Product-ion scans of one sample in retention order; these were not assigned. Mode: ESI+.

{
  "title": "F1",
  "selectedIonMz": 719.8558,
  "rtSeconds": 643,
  "mz": [129.989, 226.953, 243.945, 265.240, 311.169, 362.924, 364.941, 430.925, 443.949, 448.895],
  "abundance": [14, 100, 15, 14, 16, 21, 23, 19, 16, 16]
}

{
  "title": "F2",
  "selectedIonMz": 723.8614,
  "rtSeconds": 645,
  "mz": [158.964, 226.953, 265.963, 362.923, 405.907, 454.853, 495.582, 515.886, 608.897, 702.860],
  "abundance": [16, 100, 15, 32, 15, 16, 15, 15, 16, 17]
}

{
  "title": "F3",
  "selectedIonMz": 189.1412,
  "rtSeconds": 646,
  "mz": [64.087, 121.080, 134.098, 135.101, 148.113, 149.122, 158.095, 159.089, 172.116, 174.116],
  "abundance": [12, 10, 100, 11, 10, 62, 10, 9, 9, 23]
}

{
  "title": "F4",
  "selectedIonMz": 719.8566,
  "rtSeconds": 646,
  "mz": [200.954, 226.953, 242.927, 243.942, 265.964, 362.931, 378.911, 379.910, 430.915, 516.882],
  "abundance": [43, 100, 43, 22, 28, 24, 17, 23, 19, 17]
}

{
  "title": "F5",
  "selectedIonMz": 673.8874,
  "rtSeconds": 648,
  "mz": [158.962, 200.953, 201.950, 226.950, 265.963, 266.968, 294.936, 336.931, 337.932, 362.926],
  "abundance": [42, 100, 22, 82, 66, 39, 29, 50, 22, 23]
}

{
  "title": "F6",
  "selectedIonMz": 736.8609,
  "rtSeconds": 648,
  "mz": [226.952, 294.941, 354.913, 362.930, 381.324, 430.912, 465.229, 494.555, 566.890, 702.873],
  "abundance": [100, 22, 16, 39, 13, 34, 13, 16, 16, 20]
}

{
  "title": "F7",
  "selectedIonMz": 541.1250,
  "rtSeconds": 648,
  "mz": [129.985, 135.001, 158.962, 197.117, 200.953, 226.952, 266.964, 311.187, 498.333, 541.121],
  "abundance": [9, 9, 20, 9, 52, 14, 8, 9, 9, 100]
}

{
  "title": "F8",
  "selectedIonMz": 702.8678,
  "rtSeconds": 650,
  "mz": [158.964, 226.953, 227.958, 294.938, 362.929, 363.938, 391.196, 430.913, 431.923, 634.872],
  "abundance": [9, 100, 4, 14, 16, 5, 2, 12, 3, 3]
}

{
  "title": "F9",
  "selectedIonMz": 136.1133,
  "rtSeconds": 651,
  "mz": [103.047, 106.065, 107.075, 115.052, 118.069, 120.081, 121.090, 122.093, 134.097, 136.114],
  "abundance": [6, 37, 9, 6, 17, 50, 100, 18, 24, 53]
}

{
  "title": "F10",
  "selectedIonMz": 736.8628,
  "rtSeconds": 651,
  "mz": [158.965, 159.000, 226.954, 362.930, 366.934, 430.915, 469.915, 498.907, 566.907, 702.878],
  "abundance": [60, 16, 100, 56, 18, 50, 16, 36, 17, 20]
}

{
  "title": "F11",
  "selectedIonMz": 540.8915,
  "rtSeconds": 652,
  "mz": [129.999, 133.002, 135.007, 158.969, 176.978, 200.955, 226.953, 270.970, 310.932, 403.004],
  "abundance": [18, 15, 18, 22, 13, 100, 27, 13, 15, 14]
}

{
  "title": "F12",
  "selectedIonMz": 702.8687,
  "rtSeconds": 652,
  "mz": [158.966, 160.971, 226.952, 227.954, 294.941, 362.929, 430.916, 431.919, 566.890, 700.510],
  "abundance": [16, 3, 100, 5, 12, 33, 12, 4, 3, 2]
}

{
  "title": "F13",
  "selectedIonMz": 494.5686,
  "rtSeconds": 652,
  "mz": [123.046, 158.964, 193.125, 226.952, 242.287, 270.331, 319.812, 454.379, 465.283, 494.565],
  "abundance": [4, 5, 3, 5, 2, 3, 3, 3, 3, 100]
}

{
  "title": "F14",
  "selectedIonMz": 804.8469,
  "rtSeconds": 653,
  "mz": [158.964, 226.954, 362.924, 430.913, 469.928, 473.899, 498.906, 566.894, 702.864, 770.863],
  "abundance": [27, 100, 36, 72, 19, 16, 24, 23, 29, 26]
}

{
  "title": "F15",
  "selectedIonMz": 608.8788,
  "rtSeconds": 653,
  "mz": [129.991, 158.967, 200.954, 201.975, 226.952, 249.156, 265.960, 268.938, 269.997, 607.370],
  "abundance": [17, 35, 100, 13, 69, 13, 21, 12, 13, 13]
}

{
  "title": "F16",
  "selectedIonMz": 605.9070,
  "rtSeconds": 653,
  "mz": [129.990, 158.966, 200.953, 226.951, 236.165, 263.122, 265.964, 294.940, 336.929, 409.159],
  "abundance": [12, 38, 100, 29, 11, 14, 44, 11, 26, 12]
}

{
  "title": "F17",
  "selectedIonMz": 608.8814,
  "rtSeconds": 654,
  "mz": [129.989, 158.963, 200.954, 226.952, 265.962, 270.982, 336.930, 404.919, 430.911, 472.902],
  "abundance": [20, 30, 74, 52, 27, 19, 100, 53, 18, 16]
}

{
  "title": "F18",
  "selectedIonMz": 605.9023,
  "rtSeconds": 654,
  "mz": [147.122, 158.965, 197.973, 200.953, 226.949, 265.964, 336.923, 354.895, 362.933, 404.915],
  "abundance": [16, 18, 16, 49, 100, 26, 15, 15, 24, 19]
}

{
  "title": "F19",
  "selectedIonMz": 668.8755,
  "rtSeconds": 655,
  "mz": [158.968, 226.954, 323.164, 362.928, 363.934, 378.889, 430.913, 430.984, 498.905, 566.902],
  "abundance": [45, 99, 17, 45, 27, 16, 100, 20, 18, 24]
}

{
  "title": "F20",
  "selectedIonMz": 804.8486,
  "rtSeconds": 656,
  "mz": [158.967, 226.956, 227.959, 294.937, 362.924, 430.914, 446.886, 462.918, 702.868, 770.852],
  "abundance": [16, 100, 16, 19, 50, 25, 14, 16, 38, 20]
}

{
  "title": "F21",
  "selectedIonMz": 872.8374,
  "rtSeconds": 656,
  "mz": [158.966, 226.955, 319.205, 362.928, 430.917, 431.948, 498.912, 566.890, 634.905, 702.873],
  "abundance": [26, 100, 21, 44, 31, 26, 22, 37, 24, 22]
}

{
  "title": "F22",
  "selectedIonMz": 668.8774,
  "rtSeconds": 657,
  "mz": [158.966, 226.953, 294.945, 312.287, 356.893, 362.930, 430.912, 498.899, 566.891, 666.517],
  "abundance": [19, 100, 24, 10, 13, 36, 37, 13, 20, 11]
}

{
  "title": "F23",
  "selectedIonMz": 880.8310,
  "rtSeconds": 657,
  "mz": [200.955, 226.952, 265.961, 362.934, 430.918, 540.898, 542.934, 605.899, 608.879, 610.911],
  "abundance": [31, 100, 43, 49, 30, 52, 26, 39, 40, 30]
}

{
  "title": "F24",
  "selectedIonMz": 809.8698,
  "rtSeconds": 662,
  "mz": [140.959, 150.129, 226.953, 242.924, 265.959, 294.940, 336.928, 404.912, 469.921, 470.869],
  "abundance": [19, 43, 100, 17, 38, 28, 52, 43, 40, 17]
}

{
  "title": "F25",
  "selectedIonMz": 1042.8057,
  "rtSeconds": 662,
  "mz": [135.983, 158.966, 226.951, 362.929, 430.917, 498.892, 566.889, 634.877, 702.870, 770.854],
  "abundance": [20, 39, 87, 56, 100, 38, 27, 65, 39, 34]
}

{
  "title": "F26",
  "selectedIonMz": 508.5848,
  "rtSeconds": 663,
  "mz": [134.996, 162.935, 197.085, 235.140, 242.921, 243.135, 243.936, 304.982, 334.248, 508.578],
  "abundance": [7, 7, 8, 10, 9, 8, 8, 9, 8, 100]
}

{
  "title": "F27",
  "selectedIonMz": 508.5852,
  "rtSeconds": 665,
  "mz": [200.953, 223.102, 226.948, 236.989, 305.015, 371.160, 415.229, 442.157, 442.224, 508.585],
  "abundance": [6, 10, 7, 7, 12, 6, 7, 6, 6, 100]
}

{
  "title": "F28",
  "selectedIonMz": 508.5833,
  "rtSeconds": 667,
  "mz": [116.079, 135.057, 165.097, 243.947, 260.144, 309.990, 371.169, 373.230, 393.194, 508.582],
  "abundance": [8, 8, 7, 8, 6, 8, 12, 7, 8, 100]
}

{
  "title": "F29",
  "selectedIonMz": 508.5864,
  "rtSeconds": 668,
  "mz": [129.989, 142.963, 158.967, 200.951, 226.949, 243.285, 270.300, 270.922, 301.202, 506.805],
  "abundance": [61, 55, 77, 64, 100, 58, 63, 62, 56, 60]
}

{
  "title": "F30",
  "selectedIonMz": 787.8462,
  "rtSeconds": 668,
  "mz": [226.950, 265.957, 362.923, 378.911, 430.816, 430.921, 448.917, 498.896, 676.891, 732.532],
  "abundance": [100, 19, 40, 22, 16, 24, 14, 16, 17, 19]
}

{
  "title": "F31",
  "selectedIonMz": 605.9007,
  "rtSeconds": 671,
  "mz": [129.984, 197.970, 200.953, 216.939, 226.952, 265.966, 266.969, 294.938, 336.933, 603.425],
  "abundance": [23, 20, 72, 23, 68, 100, 25, 21, 67, 22]
}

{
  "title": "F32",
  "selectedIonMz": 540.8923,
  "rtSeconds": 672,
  "mz": [108.963, 158.965, 200.953, 226.954, 263.169, 265.963, 268.950, 270.982, 336.932, 362.933],
  "abundance": [12, 32, 100, 49, 12, 40, 18, 12, 18, 18]
}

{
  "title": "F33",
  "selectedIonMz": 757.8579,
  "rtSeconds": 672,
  "mz": [129.987, 158.960, 226.951, 265.956, 420.884, 430.921, 431.906, 498.903, 514.905, 608.894],
  "abundance": [17, 17, 100, 17, 24, 53, 15, 18, 15, 20]
}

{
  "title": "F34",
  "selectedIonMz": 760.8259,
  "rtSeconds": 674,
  "mz": [90.974, 158.966, 216.752, 226.951, 265.953, 354.893, 362.922, 404.916, 405.260, 430.922],
  "abundance": [15, 19, 15, 100, 23, 26, 24, 21, 14, 16]
}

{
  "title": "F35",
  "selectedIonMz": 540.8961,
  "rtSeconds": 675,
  "mz": [135.004, 144.931, 158.965, 173.075, 200.030, 200.953, 226.953, 239.968, 265.960, 338.900],
  "abundance": [14, 14, 24, 17, 15, 100, 23, 15, 27, 15]
}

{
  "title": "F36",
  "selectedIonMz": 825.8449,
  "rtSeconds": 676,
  "mz": [226.951, 336.923, 362.923, 363.918, 379.910, 420.884, 422.885, 430.920, 498.904, 634.879],
  "abundance": [100, 21, 16, 19, 14, 40, 23, 22, 13, 20]
}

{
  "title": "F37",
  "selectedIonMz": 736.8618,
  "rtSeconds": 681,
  "mz": [158.965, 226.951, 294.936, 362.927, 430.913, 498.894, 546.988, 566.892, 634.878, 702.849],
  "abundance": [49, 100, 23, 69, 91, 55, 19, 63, 50, 24]
}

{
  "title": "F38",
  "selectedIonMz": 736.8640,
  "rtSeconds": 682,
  "mz": [158.965, 226.952, 362.930, 430.915, 462.870, 498.900, 566.889, 634.893, 702.871, 703.844],
  "abundance": [33, 81, 57, 100, 23, 25, 42, 28, 34, 24]
}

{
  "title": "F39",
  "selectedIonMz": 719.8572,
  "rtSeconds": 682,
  "mz": [200.951, 226.953, 242.922, 243.941, 265.965, 295.942, 378.928, 446.910, 498.917, 502.961],
  "abundance": [24, 100, 21, 19, 23, 15, 17, 19, 18, 16]
}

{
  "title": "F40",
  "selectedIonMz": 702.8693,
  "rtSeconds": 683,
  "mz": [158.966, 226.954, 227.957, 228.962, 294.942, 362.930, 363.930, 430.915, 498.906],
  "abundance": [5, 100, 4, 3, 12, 31, 3, 18, 3]
}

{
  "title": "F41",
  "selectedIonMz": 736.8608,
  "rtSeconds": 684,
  "mz": [158.962, 226.954, 294.938, 362.927, 364.932, 430.924, 498.909, 566.893, 634.878, 664.886],
  "abundance": [39, 96, 26, 100, 25, 85, 39, 21, 40, 22]
}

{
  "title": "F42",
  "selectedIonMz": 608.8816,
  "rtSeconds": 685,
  "mz": [200.953, 226.954, 265.961, 268.952, 270.976, 336.930, 404.919, 447.913, 539.390, 571.237],
  "abundance": [73, 100, 30, 20, 34, 85, 72, 20, 54, 23]
}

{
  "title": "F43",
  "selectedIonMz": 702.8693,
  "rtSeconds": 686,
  "mz": [158.964, 226.953, 227.956, 294.937, 362.928, 363.934, 430.913, 431.922, 498.908, 566.915],
  "abundance": [17, 100, 7, 24, 32, 4, 13, 3, 8, 4]
}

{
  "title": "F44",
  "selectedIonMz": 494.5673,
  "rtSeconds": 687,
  "mz": [90.979, 158.965, 216.923, 226.951, 288.160, 289.114, 305.178, 320.100, 491.921, 494.562],
  "abundance": [15, 46, 16, 28, 18, 16, 16, 15, 15, 100]
}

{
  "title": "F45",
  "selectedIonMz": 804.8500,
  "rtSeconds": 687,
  "mz": [158.964, 226.952, 362.926, 430.918, 432.918, 498.902, 537.901, 566.891, 634.873, 702.861],
  "abundance": [30, 100, 30, 88, 24, 46, 27, 39, 40, 45]
}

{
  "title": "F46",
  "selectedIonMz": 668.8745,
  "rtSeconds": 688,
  "mz": [226.952, 227.958, 294.947, 362.924, 430.913, 465.226, 498.900, 498.913, 566.889, 634.880],
  "abundance": [100, 18, 17, 41, 54, 10, 20, 27, 19, 17]
}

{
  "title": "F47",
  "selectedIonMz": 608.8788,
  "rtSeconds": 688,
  "mz": [200.953, 226.952, 243.942, 265.965, 270.974, 294.938, 336.928, 404.912, 572.335, 607.294],
  "abundance": [63, 36, 20, 28, 25, 27, 100, 66, 21, 26]
}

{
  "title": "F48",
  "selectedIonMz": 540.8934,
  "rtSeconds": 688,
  "mz": [135.010, 158.969, 200.953, 226.950, 265.964, 270.978, 333.955, 336.928, 404.913, 449.914],
  "abundance": [17, 22, 100, 56, 69, 17, 18, 41, 28, 17]
}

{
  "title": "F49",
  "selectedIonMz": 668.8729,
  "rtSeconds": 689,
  "mz": [158.963, 226.951, 227.949, 278.034, 294.943, 362.926, 430.915, 462.880, 498.914, 566.890],
  "abundance": [9, 100, 14, 11, 13, 24, 55, 11, 34, 24]
}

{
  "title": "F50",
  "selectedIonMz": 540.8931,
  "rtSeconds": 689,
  "mz": [129.987, 135.001, 158.966, 200.953, 226.953, 239.959, 270.978, 271.191, 285.183, 507.292],
  "abundance": [25, 32, 25, 100, 38, 16, 15, 15, 16, 17]
}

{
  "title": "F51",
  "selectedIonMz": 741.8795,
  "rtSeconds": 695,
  "mz": [129.989, 158.964, 200.953, 226.952, 265.963, 336.927, 362.927, 404.915, 472.909, 540.405],
  "abundance": [26, 25, 40, 100, 39, 86, 32, 27, 26, 18]
}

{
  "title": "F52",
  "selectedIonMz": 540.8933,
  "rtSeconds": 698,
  "mz": [129.999, 139.085, 158.983, 174.957, 200.973, 226.974, 227.972, 243.965, 265.988, 538.637],
  "abundance": [22, 17, 23, 15, 100, 40, 15, 21, 28, 16]
}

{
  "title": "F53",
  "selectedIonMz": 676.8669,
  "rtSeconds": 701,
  "mz": [200.952, 226.951, 227.952, 265.967, 336.927, 362.931, 401.935, 404.915, 430.930, 472.905],
  "abundance": [44, 69, 28, 37, 100, 35, 29, 49, 29, 29]
}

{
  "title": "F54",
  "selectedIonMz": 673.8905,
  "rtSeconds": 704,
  "mz": [158.965, 197.978, 200.952, 226.952, 243.950, 265.963, 294.953, 336.926, 391.220, 430.952],
  "abundance": [27, 20, 51, 100, 20, 39, 20, 31, 20, 21]
}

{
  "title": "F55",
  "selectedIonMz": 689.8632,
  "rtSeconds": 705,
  "mz": [158.967, 200.954, 226.954, 232.932, 336.929, 362.931, 420.889, 430.928, 568.934, 606.935],
  "abundance": [41, 27, 100, 15, 37, 44, 46, 43, 16, 16]
}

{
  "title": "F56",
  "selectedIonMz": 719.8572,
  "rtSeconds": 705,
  "mz": [226.953, 240.985, 242.925, 243.946, 286.926, 294.951, 313.950, 336.923, 404.926, 430.914],
  "abundance": [100, 24, 23, 54, 17, 21, 21, 25, 18, 21]
}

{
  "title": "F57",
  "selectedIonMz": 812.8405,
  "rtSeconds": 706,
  "mz": [83.872, 150.153, 151.156, 226.988, 242.964, 404.993, 430.983, 437.259, 540.976, 608.972],
  "abundance": [10, 100, 10, 20, 11, 11, 10, 10, 14, 11]
}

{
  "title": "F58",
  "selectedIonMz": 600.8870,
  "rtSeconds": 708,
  "mz": [158.989, 200.984, 226.988, 294.981, 362.984, 430.980, 431.988, 498.974, 564.512, 566.978],
  "abundance": [24, 12, 100, 17, 46, 35, 13, 26, 33, 13]
}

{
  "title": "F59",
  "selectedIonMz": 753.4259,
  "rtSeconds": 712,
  "mz": [226.951, 265.971, 362.927, 430.914, 498.911, 685.434, 686.442, 687.445, 709.376, 711.363],
  "abundance": [100, 31, 22, 38, 28, 84, 61, 40, 25, 40]
}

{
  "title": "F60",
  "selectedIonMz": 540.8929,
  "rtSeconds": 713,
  "mz": [129.985, 135.004, 158.964, 200.951, 226.953, 265.972, 268.947, 270.982, 505.300, 539.339],
  "abundance": [27, 29, 34, 100, 38, 18, 21, 19, 21, 21]
}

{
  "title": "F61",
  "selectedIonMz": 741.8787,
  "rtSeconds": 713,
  "mz": [200.954, 226.950, 265.962, 313.271, 336.932, 404.910, 409.177, 430.913, 433.229, 498.902],
  "abundance": [35, 65, 51, 16, 34, 19, 15, 22, 100, 21]
}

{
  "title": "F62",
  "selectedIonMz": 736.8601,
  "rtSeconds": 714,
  "mz": [158.964, 226.953, 294.923, 295.942, 362.929, 430.917, 431.929, 498.907, 566.898, 634.889],
  "abundance": [27, 100, 17, 17, 96, 66, 27, 32, 28, 21]
}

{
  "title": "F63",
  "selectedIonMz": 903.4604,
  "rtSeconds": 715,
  "mz": [158.964, 226.954, 362.926, 430.919, 498.902, 566.891, 634.885, 702.885, 767.496, 769.487],
  "abundance": [32, 82, 61, 100, 80, 52, 21, 22, 25, 22]
}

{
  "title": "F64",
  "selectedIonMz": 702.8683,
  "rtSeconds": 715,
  "mz": [158.966, 226.954, 227.957, 228.957, 294.941, 362.929, 363.929, 430.919, 498.906, 700.574],
  "abundance": [8, 100, 4, 3, 9, 30, 2, 13, 3, 3]
}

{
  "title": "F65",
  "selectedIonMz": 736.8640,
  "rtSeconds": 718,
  "mz": [158.990, 226.988, 227.983, 294.987, 313.015, 362.988, 430.983, 498.979, 566.981, 702.976],
  "abundance": [36, 100, 19, 40, 17, 38, 97, 32, 19, 25]
}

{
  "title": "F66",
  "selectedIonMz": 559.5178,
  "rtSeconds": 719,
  "mz": [158.990, 159.014, 174.979, 216.958, 217.042, 218.953, 226.986, 283.022, 298.971, 424.332],
  "abundance": [36, 33, 37, 35, 42, 40, 100, 38, 35, 38]
}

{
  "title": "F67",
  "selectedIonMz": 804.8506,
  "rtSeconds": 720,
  "mz": [158.980, 226.978, 294.976, 362.965, 430.961, 498.951, 566.938, 634.950, 635.939, 702.945],
  "abundance": [31, 100, 30, 27, 95, 34, 46, 21, 17, 22]
}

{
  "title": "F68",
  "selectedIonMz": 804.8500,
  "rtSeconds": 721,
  "mz": [158.986, 226.976, 362.968, 393.958, 430.956, 498.961, 566.944, 634.934, 702.945, 801.805],
  "abundance": [10, 100, 21, 10, 42, 29, 23, 15, 18, 12]
}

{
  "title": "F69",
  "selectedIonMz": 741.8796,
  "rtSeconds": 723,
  "mz": [200.956, 226.950, 265.961, 313.272, 336.929, 362.929, 401.939, 404.912, 433.233, 498.908],
  "abundance": [27, 98, 93, 43, 44, 27, 38, 23, 100, 25]
}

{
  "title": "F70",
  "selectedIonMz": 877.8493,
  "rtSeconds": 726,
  "mz": [226.951, 242.921, 265.961, 336.932, 362.928, 401.936, 430.915, 469.923, 472.907, 566.887],
  "abundance": [100, 32, 34, 36, 35, 50, 65, 91, 45, 46]
}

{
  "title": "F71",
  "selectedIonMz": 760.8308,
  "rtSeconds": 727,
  "mz": [226.953, 242.921, 284.925, 294.950, 336.930, 404.908, 420.887, 430.915, 472.907, 527.947],
  "abundance": [100, 24, 15, 18, 23, 20, 33, 20, 16, 17]
}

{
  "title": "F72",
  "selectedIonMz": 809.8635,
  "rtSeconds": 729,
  "mz": [150.125, 158.966, 200.956, 226.950, 336.926, 362.922, 401.947, 404.917, 566.906, 730.933],
  "abundance": [73, 26, 28, 100, 44, 70, 25, 33, 23, 21]
}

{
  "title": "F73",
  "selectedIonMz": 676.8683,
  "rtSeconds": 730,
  "mz": [158.968, 226.950, 265.963, 336.928, 362.923, 404.917, 430.913, 472.901, 473.955, 553.431],
  "abundance": [28, 70, 61, 38, 51, 100, 31, 41, 30, 28]
}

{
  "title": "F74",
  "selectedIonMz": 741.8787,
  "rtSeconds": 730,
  "mz": [200.954, 226.952, 265.964, 313.276, 333.956, 336.929, 362.926, 430.917, 433.231, 469.923],
  "abundance": [27, 81, 70, 33, 21, 55, 35, 19, 100, 22]
}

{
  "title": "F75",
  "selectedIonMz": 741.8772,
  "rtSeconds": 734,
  "mz": [158.989, 200.985, 226.988, 266.007, 294.982, 313.334, 336.983, 362.986, 433.300, 434.342],
  "abundance": [34, 47, 97, 52, 38, 33, 31, 31, 100, 36]
}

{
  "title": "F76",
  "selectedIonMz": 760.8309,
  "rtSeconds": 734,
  "mz": [198.015, 216.963, 226.988, 271.022, 336.984, 352.955, 430.986, 472.982, 566.960, 741.116],
  "abundance": [21, 38, 100, 31, 22, 23, 31, 27, 21, 24]
}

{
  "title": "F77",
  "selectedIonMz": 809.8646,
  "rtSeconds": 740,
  "mz": [159.017, 201.017, 227.024, 266.054, 337.056, 363.037, 405.042, 431.052, 470.081, 473.067],
  "abundance": [31, 25, 100, 27, 31, 36, 23, 27, 33, 31]
}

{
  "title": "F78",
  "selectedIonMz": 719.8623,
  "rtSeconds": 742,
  "mz": [130.007, 226.987, 242.962, 266.010, 294.976, 313.323, 336.979, 381.354, 430.982, 608.953],
  "abundance": [20, 100, 17, 17, 17, 18, 19, 19, 19, 23]
}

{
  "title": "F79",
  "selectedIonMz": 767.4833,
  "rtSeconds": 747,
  "mz": [159.014, 227.027, 228.028, 295.034, 363.043, 364.045, 431.055, 437.352, 499.069, 635.089],
  "abundance": [7, 100, 5, 21, 61, 5, 33, 8, 11, 6]
}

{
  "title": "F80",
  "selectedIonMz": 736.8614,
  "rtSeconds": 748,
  "mz": [158.851, 159.017, 227.027, 295.032, 363.042, 431.061, 499.061, 567.072, 635.086, 703.098],
  "abundance": [16, 38, 100, 25, 70, 70, 21, 27, 43, 25]
}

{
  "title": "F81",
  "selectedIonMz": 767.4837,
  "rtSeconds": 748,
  "mz": [159.017, 160.019, 184.137, 227.027, 295.034, 363.046, 431.055, 437.344, 499.068, 567.079],
  "abundance": [14, 6, 4, 100, 17, 60, 36, 11, 10, 7]
}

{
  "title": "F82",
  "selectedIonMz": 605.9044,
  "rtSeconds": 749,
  "mz": [130.029, 198.045, 201.020, 227.023, 266.053, 295.046, 369.012, 397.226, 403.227, 487.470],
  "abundance": [32, 22, 100, 48, 41, 18, 15, 16, 15, 13]
}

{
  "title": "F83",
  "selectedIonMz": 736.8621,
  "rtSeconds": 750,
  "mz": [159.016, 227.024, 363.044, 364.055, 431.053, 432.085, 499.064, 567.073, 635.081, 703.092],
  "abundance": [16, 100, 42, 10, 44, 13, 19, 27, 13, 12]
}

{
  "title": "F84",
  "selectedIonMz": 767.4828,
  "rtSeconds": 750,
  "mz": [159.016, 223.795, 227.026, 228.023, 244.032, 295.032, 363.044, 431.053, 499.067, 567.082],
  "abundance": [12, 6, 100, 5, 5, 15, 55, 37, 7, 6]
}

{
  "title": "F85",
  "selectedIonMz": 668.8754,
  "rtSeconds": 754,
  "mz": [158.961, 226.952, 294.941, 327.900, 362.924, 430.908, 498.894, 566.881, 633.900, 634.875],
  "abundance": [15, 100, 18, 13, 73, 45, 45, 14, 12, 15]
}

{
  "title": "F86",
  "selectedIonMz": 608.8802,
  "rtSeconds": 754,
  "mz": [158.965, 159.966, 200.952, 226.951, 242.928, 265.960, 268.937, 268.963, 336.923, 430.912],
  "abundance": [22, 13, 100, 63, 19, 25, 14, 18, 22, 15]
}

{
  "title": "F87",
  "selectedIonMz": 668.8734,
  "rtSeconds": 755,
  "mz": [150.120, 158.965, 226.952, 294.937, 362.927, 430.911, 498.901, 566.892, 634.878, 665.430],
  "abundance": [11, 23, 100, 25, 56, 33, 20, 35, 20, 10]
}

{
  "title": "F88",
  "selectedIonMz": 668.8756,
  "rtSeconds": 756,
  "mz": [158.965, 226.953, 228.966, 294.942, 362.926, 430.918, 498.910, 566.886, 567.896, 634.880],
  "abundance": [21, 100, 12, 26, 74, 58, 40, 22, 13, 15]
}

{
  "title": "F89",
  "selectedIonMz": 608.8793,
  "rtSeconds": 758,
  "mz": [73.912, 153.051, 158.964, 200.952, 226.949, 242.924, 255.221, 268.958, 362.933, 464.893],
  "abundance": [16, 15, 15, 100, 42, 23, 15, 23, 15, 15]
}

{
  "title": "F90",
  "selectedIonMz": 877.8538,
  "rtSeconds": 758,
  "mz": [158.967, 226.952, 336.938, 401.934, 404.914, 430.916, 472.898, 498.894, 537.910, 540.894],
  "abundance": [51, 100, 31, 28, 61, 51, 39, 47, 47, 55]
}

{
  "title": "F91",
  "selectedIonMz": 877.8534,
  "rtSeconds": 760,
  "mz": [226.987, 228.992, 242.965, 336.983, 362.989, 430.980, 469.998, 472.978, 498.973, 605.982],
  "abundance": [100, 23, 47, 21, 31, 48, 21, 54, 22, 27]
}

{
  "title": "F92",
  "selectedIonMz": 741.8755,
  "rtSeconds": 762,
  "mz": [200.982, 226.985, 266.005, 336.983, 337.988, 362.982, 404.977, 470.005, 472.972, 566.989],
  "abundance": [28, 100, 37, 41, 21, 25, 28, 36, 34, 25]
}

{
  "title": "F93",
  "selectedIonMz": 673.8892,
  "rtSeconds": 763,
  "mz": [130.010, 158.990, 200.985, 226.990, 266.003, 336.974, 422.963, 431.003, 560.967, 670.570],
  "abundance": [25, 39, 36, 63, 100, 28, 16, 18, 13, 15]
}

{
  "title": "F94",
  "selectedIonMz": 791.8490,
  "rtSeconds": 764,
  "mz": [226.985, 294.981, 362.983, 430.461, 430.983, 432.984, 473.174, 498.976, 515.983, 540.977],
  "abundance": [100, 21, 23, 27, 41, 21, 23, 28, 22, 34]
}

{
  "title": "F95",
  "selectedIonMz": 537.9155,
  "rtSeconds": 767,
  "mz": [130.010, 183.094, 198.008, 200.986, 226.991, 266.004, 267.013, 269.002, 298.974, 535.400],
  "abundance": [58, 18, 30, 100, 54, 47, 25, 19, 26, 29]
}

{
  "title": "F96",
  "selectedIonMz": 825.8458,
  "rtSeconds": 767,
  "mz": [158.988, 226.990, 362.982, 420.943, 430.982, 432.984, 500.962, 556.945, 620.962, 692.930],
  "abundance": [24, 100, 40, 22, 31, 21, 19, 26, 17, 20]
}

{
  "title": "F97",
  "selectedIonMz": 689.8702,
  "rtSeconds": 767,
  "mz": [158.987, 200.990, 226.988, 352.960, 362.983, 420.953, 430.981, 488.945, 498.973, 538.015],
  "abundance": [25, 38, 100, 37, 48, 28, 75, 24, 25, 39]
}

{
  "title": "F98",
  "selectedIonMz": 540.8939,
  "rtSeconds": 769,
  "mz": [129.987, 199.102, 200.952, 226.954, 227.959, 265.958, 270.974, 336.924, 362.911, 430.913],
  "abundance": [12, 11, 100, 19, 11, 26, 32, 40, 11, 16]
}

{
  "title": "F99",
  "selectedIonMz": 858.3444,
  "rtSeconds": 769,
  "mz": [158.963, 226.951, 242.928, 362.922, 430.915, 447.912, 498.897, 838.847, 854.722, 855.749],
  "abundance": [23, 100, 15, 28, 25, 18, 16, 16, 21, 21]
}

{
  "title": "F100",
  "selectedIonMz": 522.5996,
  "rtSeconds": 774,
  "mz": [159.013, 161.021, 178.112, 190.990, 201.017, 227.030, 252.950, 266.197, 337.029, 502.654],
  "abundance": [100, 38, 36, 42, 46, 46, 39, 53, 54, 39]
}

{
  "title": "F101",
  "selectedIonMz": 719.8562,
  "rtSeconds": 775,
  "mz": [174.972, 200.982, 226.988, 242.963, 313.307, 336.979, 362.980, 498.980, 515.977, 608.976],
  "abundance": [20, 30, 100, 39, 21, 32, 34, 24, 25, 27]
}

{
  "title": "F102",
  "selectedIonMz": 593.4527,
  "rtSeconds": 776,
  "mz": [200.983, 226.990, 227.988, 242.963, 257.003, 294.990, 336.971, 362.979, 404.969, 459.972],
  "abundance": [56, 100, 56, 61, 65, 70, 56, 64, 55, 65]
}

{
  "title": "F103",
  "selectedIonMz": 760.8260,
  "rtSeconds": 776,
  "mz": [200.982, 226.988, 294.987, 353.961, 362.983, 404.980, 430.990, 447.324, 540.970, 608.965],
  "abundance": [25, 100, 27, 31, 40, 26, 46, 34, 30, 31]
}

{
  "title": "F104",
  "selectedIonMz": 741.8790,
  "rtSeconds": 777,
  "mz": [200.987, 226.988, 242.964, 266.003, 271.103, 294.981, 336.981, 404.972, 430.980, 515.990],
  "abundance": [23, 100, 23, 51, 17, 24, 58, 34, 50, 16]
}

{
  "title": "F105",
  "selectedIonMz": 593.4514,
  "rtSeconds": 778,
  "mz": [226.985, 230.966, 232.153, 256.020, 352.955, 353.211, 354.957, 420.964, 457.283, 558.938],
  "abundance": [100, 36, 35, 42, 61, 36, 38, 55, 35, 47]
}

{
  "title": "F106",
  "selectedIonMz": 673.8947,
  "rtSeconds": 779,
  "mz": [200.952, 226.949, 227.954, 242.924, 265.917, 265.961, 336.925, 362.933, 381.296, 430.912],
  "abundance": [55, 100, 43, 16, 20, 60, 87, 19, 20, 22]
}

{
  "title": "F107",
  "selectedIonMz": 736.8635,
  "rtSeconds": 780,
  "mz": [158.965, 226.952, 362.928, 430.916, 498.905, 566.892, 567.875, 634.891, 702.873, 734.547],
  "abundance": [22, 100, 26, 73, 58, 64, 12, 19, 24, 13]
}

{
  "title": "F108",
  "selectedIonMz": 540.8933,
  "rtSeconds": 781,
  "mz": [129.990, 144.104, 158.964, 198.971, 198.991, 200.953, 201.961, 226.950, 242.932, 378.937],
  "abundance": [14, 13, 13, 16, 14, 100, 13, 34, 14, 15]
}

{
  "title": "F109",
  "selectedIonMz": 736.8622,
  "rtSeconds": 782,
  "mz": [158.990, 226.987, 294.983, 362.983, 430.983, 498.990, 566.989, 634.975, 635.983, 702.976],
  "abundance": [30, 100, 13, 30, 37, 18, 48, 32, 10, 18]
}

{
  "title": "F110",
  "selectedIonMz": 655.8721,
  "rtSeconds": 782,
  "mz": [158.990, 200.983, 226.988, 257.016, 266.005, 336.978, 362.989, 404.983, 430.977, 472.988],
  "abundance": [50, 31, 100, 12, 13, 31, 39, 14, 19, 13]
}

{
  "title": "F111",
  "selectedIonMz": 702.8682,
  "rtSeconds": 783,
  "mz": [158.990, 226.988, 227.986, 294.986, 362.984, 363.987, 364.985, 430.980, 498.977],
  "abundance": [11, 100, 2, 9, 29, 3, 2, 13, 3]
}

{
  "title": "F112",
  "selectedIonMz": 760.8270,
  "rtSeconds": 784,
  "mz": [200.989, 226.987, 294.979, 336.985, 352.948, 362.985, 404.975, 430.980, 502.948, 679.257],
  "abundance": [18, 100, 25, 11, 22, 47, 15, 24, 11, 13]
}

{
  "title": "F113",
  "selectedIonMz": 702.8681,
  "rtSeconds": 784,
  "mz": [158.964, 226.952, 227.954, 294.939, 362.927, 363.932, 430.913, 431.915, 498.905, 566.885],
  "abundance": [15, 100, 8, 11, 34, 3, 18, 3, 2, 2]
}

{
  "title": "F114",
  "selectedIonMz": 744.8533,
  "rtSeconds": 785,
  "mz": [226.951, 242.926, 268.951, 294.947, 378.908, 401.942, 404.916, 469.930, 472.902, 540.885],
  "abundance": [100, 30, 28, 42, 33, 40, 43, 50, 90, 50]
}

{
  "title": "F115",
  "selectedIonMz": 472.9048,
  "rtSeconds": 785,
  "mz": [129.990, 158.966, 197.976, 198.973, 200.951, 226.948, 314.142, 324.921, 327.170, 338.948],
  "abundance": [42, 28, 35, 28, 100, 58, 28, 32, 29, 42]
}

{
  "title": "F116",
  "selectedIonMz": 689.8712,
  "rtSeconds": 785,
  "mz": [200.951, 226.950, 336.926, 404.908, 420.890, 430.917, 472.909, 488.875, 540.881, 608.875],
  "abundance": [19, 100, 13, 33, 26, 19, 13, 14, 24, 22]
}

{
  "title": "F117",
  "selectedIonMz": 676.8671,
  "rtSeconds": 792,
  "mz": [158.965, 200.951, 226.952, 227.956, 228.954, 242.924, 336.925, 362.920, 404.919, 430.914],
  "abundance": [20, 100, 42, 11, 14, 13, 54, 12, 16, 12]
}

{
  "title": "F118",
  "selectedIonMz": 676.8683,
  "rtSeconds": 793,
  "mz": [200.949, 226.952, 242.922, 336.926, 362.925, 404.917, 430.913, 472.902, 540.892, 650.832],
  "abundance": [38, 80, 25, 100, 34, 48, 28, 84, 23, 21]
}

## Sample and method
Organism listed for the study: Scleractinia
MS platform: maXis
Preparation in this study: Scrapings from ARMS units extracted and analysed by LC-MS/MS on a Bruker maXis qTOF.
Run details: setting: coral reef with pH gradient, Papua New Guinea; method: maXis qTOF LC-MS; material: ARMS unit scrapings
Dataset: Papua New Guinea pH gradient ARMS
Accession: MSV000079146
